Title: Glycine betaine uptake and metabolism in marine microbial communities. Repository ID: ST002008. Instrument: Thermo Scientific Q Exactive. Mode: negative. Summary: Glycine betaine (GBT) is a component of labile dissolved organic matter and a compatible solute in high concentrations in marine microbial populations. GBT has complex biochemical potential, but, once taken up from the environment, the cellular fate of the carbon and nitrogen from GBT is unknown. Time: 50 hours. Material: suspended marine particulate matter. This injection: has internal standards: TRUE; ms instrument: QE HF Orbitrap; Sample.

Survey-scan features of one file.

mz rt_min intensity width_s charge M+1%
125.994 6.93 2.4e5 31 - -
80.011 6.94 2.0e5 41 - -
96.008 6.94 1.2e5 7 - -
112.998 6.96 1.4e5 10 - -
138.019 6.99 1.9e5 106 - -
175.062 6.99 1.0e5 6 - -
114.935 7.00 4.7e5 8 - -
93.033 7.02 3.8e5 17 - -
61.010 7.02 1.7e5 8 - -
60.957 7.05 2.5e5 18 - -
215.074 7.07 2.2e5 59 - -
194.905 7.07 2.0e5 53 - -
106.980 7.07 1.9e5 31 - -
61.017 7.08 6.0e5 7 - -
144.957 7.08 1.8e5 28 - -
115.039 7.08 1.2e5 21 - -
154.087 7.08 1.1e5 10 - -
114.935 7.10 5.1e5 52 - -
130.040 7.10 4.8e5 14 - -
272.972 7.10 2.8e5 13 - -
227.980 7.10 1.9e5 18 - -
239.140 7.10 1.4e5 14 - -
95.024 7.10 1.3e5 8 - -
186.965 7.11 1.8e5 37 - -
209.969 7.13 2.2e5 11 - -
60.967 7.16 3.8e5 8 - -
61.004 7.16 2.4e5 10 - -
105.045 7.18 3.8e5 10 - -
227.976 7.18 2.3e5 40 - -
208.061 7.19 1.4e5 8 - -
226.899 7.21 1.7e5 5 - -
115.039 7.21 1.2e5 5 - -
121.051 7.22 5.2e5 10 - -
175.062 7.22 1.9e5 6 - -
110.035 7.22 1.8e5 41 - -
149.046 7.22 1.4e5 9 - -
61.998 7.24 2.7e5 10 - -
65.997 7.24 1.4e5 6 - -
307.677 7.26 2.1e5 49 - -
63.999 7.26 1.9e5 15 - -
228.897 7.26 1.3e5 9 - -
117.018 7.26 1.1e5 9 - -
61.036 7.27 3.1e5 4 - -
220.767 7.27 1.9e5 45 - -
304.680 7.30 1.1e5 16 - -
224.763 7.34 2.7e5 37 - -
60.870 7.35 7.1e5 9 - -
82.029 7.35 5.2e5 6 - -
111.055 7.35 3.6e5 4 - -
99.019 7.35 1.7e5 19 - -
61.017 7.37 5.7e5 7 - -
115.039 7.37 1.3e5 10 - -
218.896 7.38 1.8e5 36 - -
169.849 7.40 4.6e5 54 - -
390.822 7.40 2.5e5 32 - -
171.847 7.40 1.2e5 7 - -
60.978 7.41 2.5e5 50 - -
299.685 7.45 4.6e5 49 - -
392.820 7.45 3.2e5 36 - -
176.849 7.45 1.6e5 20 - -
115.033 7.45 1.0e5 7 - -
179.844 7.46 2.8e5 35 - -
61.008 7.46 1.9e5 6 - -
308.811 7.46 1.5e5 14 - -
223.894 7.46 1.5e5 23 - -
88.003 7.48 1.1e5 8 - -
181.842 7.49 2.8e5 37 - -
160.842 7.51 5.0e5 31 - -
107.024 7.51 1.2e5 6 - -
266.735 7.52 5.9e5 21 - -
60.967 7.52 5.9e5 18 - -
235.912 7.52 1.4e5 6 - -
131.035 7.54 5.0e5 7 - -
157.051 7.54 4.0e5 9 - -
260.741 7.56 4.2e5 19 - -
178.848 7.56 1.6e5 27 - -
171.847 7.56 1.6e5 24 - -
61.009 7.57 1.6e5 11 - -
129.091 7.59 2.0e5 18 - -
95.024 7.59 1.6e5 9 - -
158.844 7.60 2.6e5 29 - -
78.912 7.60 2.3e5 9 - -
227.979 7.62 2.1e5 22 - -
296.689 7.62 1.6e5 9 - -
60.957 7.63 3.7e5 24 - -
61.998 7.63 2.5e5 11 - -
367.648 7.63 1.9e5 28 - -
394.817 7.63 1.2e5 8 - -
154.087 7.63 1.1e5 7 - -
222.765 7.65 3.7e5 46 - -
284.268 7.65 1.7e5 17 - -
167.851 7.66 3.8e5 16 - -
370.647 7.66 2.6e5 16 - -
366.648 7.66 2.2e5 16 - -
114.019 7.66 1.8e5 33 - -
286.731 7.66 1.4e5 5 - -
221.896 7.68 3.4e5 19 - -
139.016 7.68 3.1e5 14 - -
368.648 7.68 3.0e5 11 - -
364.649 7.68 2.3e5 30 - -
362.650 7.68 1.7e5 16 - -
130.086 7.68 1.6e5 14 - -
298.687 7.68 1.5e5 13 - -
193.050 7.68 1.2e5 14 - -
105.045 7.69 4.5e5 7 - -
120.056 7.69 4.4e5 10 - -
147.067 7.69 3.6e5 15 - -
162.840 7.69 3.0e5 13 - -
216.898 7.69 1.2e5 9 - -
372.647 7.69 1.1e5 9 - -
60.870 7.71 6.8e5 14 - -
130.040 7.71 4.8e5 14 - -
107.043 7.71 4.7e5 7 - -
131.035 7.71 4.4e5 13 - -
121.051 7.71 4.3e5 6 - -
136.051 7.71 3.8e5 7 - -
118.040 7.71 3.7e5 8 - -
148.051 7.71 3.3e5 13 - -
122.035 7.71 3.3e5 6 - -
186.078 7.71 3.2e5 18 - -
150.066 7.71 3.1e5 11 - -
159.067 7.71 2.9e5 10 - -
124.051 7.71 2.3e5 22 - -
175.062 7.71 2.1e5 17 - -
93.008 7.71 1.6e5 12 - -
137.940 7.71 1.0e5 8 - -
96.911 7.74 3.7e5 6 - -
163.062 7.74 3.6e5 11 - -
94.913 7.74 3.5e5 22 - -
99.019 7.74 2.4e5 15 - -
144.056 7.74 2.0e5 10 - -
189.078 7.74 1.8e5 7 - -
214.080 7.74 1.8e5 25 - -
358.874 7.74 1.4e5 5 - -
210.059 7.75 1.3e5 6 - -
227.976 7.77 2.3e5 15 - -
61.005 7.77 2.1e5 14 - -
304.680 7.78 1.4e5 19 - -
356.876 7.80 1.6e5 5 - -
208.061 7.80 9.4e4 16 - -
283.130 7.81 5.6e5 20 1 22
92.049 7.83 1.3e5 17 - -
61.017 7.86 5.2e5 27 - -
340.847 7.88 1.5e5 9 - -
306.678 7.89 9.4e4 8 - -
82.029 7.92 6.2e5 5 - -
107.043 7.92 4.2e5 5 - -
110.035 7.92 2.8e5 12 - -
138.066 7.92 2.7e5 24 - -
162.067 7.92 2.6e5 17 - -
61.998 7.94 2.1e5 15 - -
204.009 7.94 1.3e5 9 - -
60.870 7.95 6.0e5 4 - -
61.027 7.95 3.5e5 53 - -
284.268 7.97 1.5e5 19 - -
122.084 7.98 6.6e5 16 - -
61.036 7.98 3.7e5 43 - -
100.039 8.00 1.0e5 5 - -
60.870 8.01 6.5e5 4 - -
60.979 8.03 3.7e5 6 - -
186.078 8.06 2.8e5 6 - -
80.011 8.06 1.8e5 50 - -
266.089 8.06 1.3e5 6 - -
301.889 8.06 1.3e5 6 - -
107.024 8.07 1.2e5 17 - -
61.005 8.10 2.4e5 26 - -
267.074 8.10 2.0e5 14 - -
141.000 8.12 1.1e5 9 - -
193.050 8.12 1.0e5 10 - -
87.019 8.12 8.7e4 15 - -
63.999 8.13 2.1e5 9 - -
72.008 8.13 1.6e5 8 - -
92.049 8.15 1.2e5 17 - -
131.083 8.16 1.5e5 16 - -
102.055 8.18 1.4e5 19 - -
114.019 8.19 1.6e5 19 - -
60.957 8.21 2.6e5 6 - -
157.011 8.21 1.1e5 7 - -
90.970 8.22 3.6e5 46 - -
96.911 8.22 1.5e5 9 - -
60.979 8.25 2.9e5 17 - -
227.973 8.25 2.3e5 34 - -
151.062 8.25 1.5e5 25 - -
92.024 8.27 6.1e5 6 - -
65.013 8.27 6.0e5 8 - -
136.051 8.27 5.7e5 5 - -
131.035 8.27 5.2e5 5 - -
120.056 8.27 5.0e5 5 - -
148.051 8.27 4.6e5 5 - -
118.040 8.27 4.5e5 7 - -
163.062 8.27 4.0e5 10 - -
123.055 8.27 3.8e5 7 - -
81.045 8.27 3.5e5 19 - -
122.035 8.27 3.5e5 6 - -
95.024 8.27 3.4e5 3 - -
114.935 8.27 3.3e5 13 - -
110.035 8.27 2.9e5 5 - -
147.067 8.27 2.2e5 9 - -
173.082 8.27 1.8e5 6 - -
177.077 8.27 1.8e5 7 - -
99.019 8.27 1.6e5 20 - -
89.023 8.27 1.1e5 8 - -
61.011 8.28 1.7e5 7 - -
163.896 8.28 1.4e5 19 - -
180.957 8.28 1.3e5 8 - -
210.059 8.32 1.6e5 43 - -
61.027 8.35 3.2e5 34 - -
257.734 8.35 3.1e5 7 - -
259.732 8.35 3.1e5 5 - -
199.170 8.35 1.3e5 55 - -
74.993 8.36 4.6e5 49 - -
348.870 8.36 1.8e5 10 - -
165.894 8.36 1.6e5 18 - -
125.899 8.36 1.5e5 10 - -
213.784 8.38 2.9e5 7 - -
178.815 8.38 1.9e5 9 - -
61.037 8.38 1.7e5 9 - -
60.870 8.40 6.8e5 11 - -
123.901 8.40 3.2e5 17 - -
346.872 8.40 1.9e5 18 - -
215.781 8.41 2.7e5 7 - -
211.786 8.41 1.7e5 9 - -
138.874 8.43 3.4e5 12 - -
137.940 8.43 9.1e4 10 - -
65.013 8.44 6.8e5 5 - -
284.268 8.44 1.3e5 32 - -
61.002 8.46 4.5e5 5 - -
136.877 8.46 3.4e5 10 - -
61.004 8.46 3.1e5 15 - -
198.078 8.49 2.7e5 10 - -
121.040 8.49 2.2e5 9 - -
184.062 8.49 2.0e5 10 - -
190.073 8.49 1.8e5 11 - -
196.063 8.49 1.2e5 25 - -
151.062 8.49 1.1e5 11 - -
171.831 8.51 4.6e5 25 - -
74.961 8.51 1.5e5 35 - -
136.040 8.51 1.1e5 12 - -
61.005 8.52 2.3e5 14 - -
136.051 8.54 7.0e5 6 - -
134.035 8.54 6.5e5 4 - -
130.040 8.54 6.1e5 12 - -
122.035 8.54 6.1e5 4 - -
118.040 8.54 6.0e5 4 - -
68.013 8.54 5.8e5 10 - -
120.056 8.54 5.7e5 8 - -
159.067 8.54 5.5e5 5 - -
150.066 8.54 5.4e5 4 - -
175.062 8.54 5.3e5 8 - -
186.078 8.54 4.5e5 10 - -
172.062 8.54 4.2e5 9 - -
123.055 8.54 4.2e5 8 - -
189.078 8.54 4.0e5 8 - -
162.067 8.54 3.8e5 15 - -
173.082 8.54 3.5e5 13 - -
138.066 8.54 3.4e5 10 - -
93.008 8.54 3.2e5 8 - -
124.051 8.54 3.1e5 12 - -
216.089 8.54 3.1e5 13 - -
202.073 8.54 3.0e5 8 - -
146.072 8.54 2.9e5 8 - -
187.062 8.54 2.9e5 8 - -
108.019 8.54 2.5e5 19 - -
160.051 8.54 2.4e5 10 - -
125.034 8.54 2.3e5 12 - -
111.019 8.54 1.3e5 8 - -
115.039 8.54 1.1e5 8 - -
61.017 8.55 6.4e5 15 - -
227.971 8.55 2.0e5 27 - -
159.905 8.57 3.2e5 12 - -
182.930 8.57 3.0e5 12 - -
293.176 8.57 1.8e5 67 - -
60.978 8.57 1.6e5 15 - -
184.927 8.58 1.7e5 11 - -
170.833 8.58 1.3e5 32 - -
173.828 8.58 1.2e5 7 - -
151.025 8.60 3.1e5 12 - -
257.939 8.60 1.7e5 17 - -
135.894 8.62 5.3e5 19 - -
164.839 8.62 3.4e5 4 - -
162.842 8.62 3.2e5 8 - -
137.891 8.62 2.1e5 11 - -
166.835 8.62 2.1e5 6 - -
132.899 8.62 1.6e5 26 - -
126.903 8.62 9.5e4 7 - -
61.027 8.63 2.4e5 13 - -
156.911 8.63 2.4e5 14 - -
268.801 8.63 1.5e5 29 - -
72.008 8.63 1.3e5 21 - -
146.024 8.63 8.9e4 4 - -
256.060 8.65 1.3e5 18 - -
163.062 8.66 6.6e5 5 - -
148.051 8.66 5.8e5 5 - -
134.035 8.66 5.5e5 5 - -
92.024 8.66 5.5e5 4 - -
159.067 8.66 5.4e5 6 - -
90.009 8.66 4.3e5 9 - -
123.055 8.66 4.2e5 4 - -
152.883 8.66 1.7e5 19 - -
95.024 8.66 1.5e5 26 - -
164.035 8.68 2.0e5 18 - -
174.860 8.68 1.6e5 31 - -
114.019 8.68 1.4e5 37 - -
61.010 8.68 1.4e5 11 - -
96.008 8.68 1.0e5 9 - -
74.023 8.70 1.3e5 15 - -
182.856 8.70 9.7e4 39 - -
150.041 8.71 2.7e5 16 - -
306.931 8.71 1.5e5 11 - -
381.966 8.71 1.4e5 9 - -
284.936 8.71 1.1e5 4 - -
129.091 8.71 1.0e5 18 - -
117.018 8.71 6.3e4 7 - -
68.013 8.73 2.7e5 9 - -
178.858 8.73 1.5e5 16 - -
176.858 8.73 1.4e5 26 - -
376.970 8.73 1.2e5 6 - -
378.966 8.73 1.2e5 7 - -
193.050 8.73 9.6e4 11 - -
88.003 8.73 9.1e4 15 - -
340.898 8.75 1.3e5 8 - -
158.908 8.75 1.2e5 16 - -
342.895 8.75 1.1e5 10 - -
182.861 8.75 1.1e5 17 - -
208.934 8.76 2.9e5 17 - -
146.866 8.76 2.7e5 9 - -
212.948 8.76 2.0e5 34 - -
136.012 8.76 1.6e5 13 - -
189.016 8.78 4.8e5 12 - -
72.992 8.78 8.3e4 9 - -
150.886 8.79 1.7e5 17 - -
304.933 8.79 1.4e5 10 - -
270.798 8.79 1.4e5 17 - -
191.013 8.79 1.3e5 10 - -
60.973 8.79 1.2e5 7 - -
286.912 8.79 9.7e4 17 - -
202.073 8.79 9.4e4 8 - -
61.017 8.81 2.7e5 5 - -
262.784 8.81 9.6e4 8 - -
128.034 8.81 8.8e4 10 - -
246.057 8.82 2.7e5 70 - -
214.945 8.82 1.5e5 16 - -
188.092 8.82 1.4e5 21 - -
96.921 8.84 2.8e5 51 - -
210.931 8.84 1.5e5 29 - -
103.998 8.84 1.3e5 22 - -
61.036 8.87 2.1e5 12 - -
89.023 8.87 1.1e5 8 - -
100.984 8.90 5.3e4 8 - -
179.860 8.92 1.0e5 21 - -
61.009 8.92 1.0e5 14 - -
60.979 8.93 3.3e5 8 - -
61.004 8.93 2.2e5 9 - -
227.974 8.93 1.3e5 9 - -
94.956 8.93 7.0e4 15 - -
60.973 8.95 1.1e5 6 - -
146.024 8.95 6.6e4 7 - -
125.035 8.97 6.8e4 8 - -
198.078 8.98 8.9e4 10 - -
61.991 8.98 8.3e4 18 - -
138.066 8.98 7.2e4 10 - -
108.936 9.00 9.8e4 36 - -
87.019 9.00 6.2e4 10 - -
63.999 9.01 8.2e4 5 - -
169.098 9.01 5.3e4 8 - -
61.027 9.03 1.8e5 23 - -
201.113 9.03 1.4e5 13 - -
162.067 9.03 8.2e4 8 - -
61.002 9.04 3.7e5 18 - -
60.957 9.04 1.5e5 8 - -
96.008 9.04 7.0e4 38 - -
144.056 9.06 9.2e4 32 - -
138.022 9.06 6.9e4 4 - -
72.008 9.09 7.3e4 19 - -
227.970 9.11 1.3e5 14 - -
60.870 9.14 3.6e5 13 - -
196.064 9.14 9.4e4 40 - -
89.023 9.14 9.3e4 13 - -
156.911 9.16 6.7e4 10 - -
256.094 9.16 5.5e4 9 - -
110.035 9.17 1.3e5 23 - -
74.023 9.19 7.7e4 32 - -
65.997 9.20 1.1e5 7 - -
227.973 9.20 8.9e4 6 - -
81.045 9.20 6.9e4 17 - -
69.008 9.20 6.1e4 9 - -
284.268 9.22 5.7e4 13 - -
152.995 9.24 3.0e5 13 - -
130.040 9.24 2.8e5 9 - -
173.082 9.24 1.4e5 19 - -
198.078 9.24 1.1e5 4 - -
137.940 9.24 8.6e4 14 - -
116.024 9.24 7.1e4 10 - -
164.035 9.24 4.5e4 24 - -
61.001 9.25 6.1e5 7 - -
60.967 9.27 3.8e5 6 - -
61.016 9.27 2.4e5 10 - -
89.968 9.27 8.3e4 18 - -
111.055 9.27 6.9e4 23 - -
111.019 9.27 6.5e4 32 - -
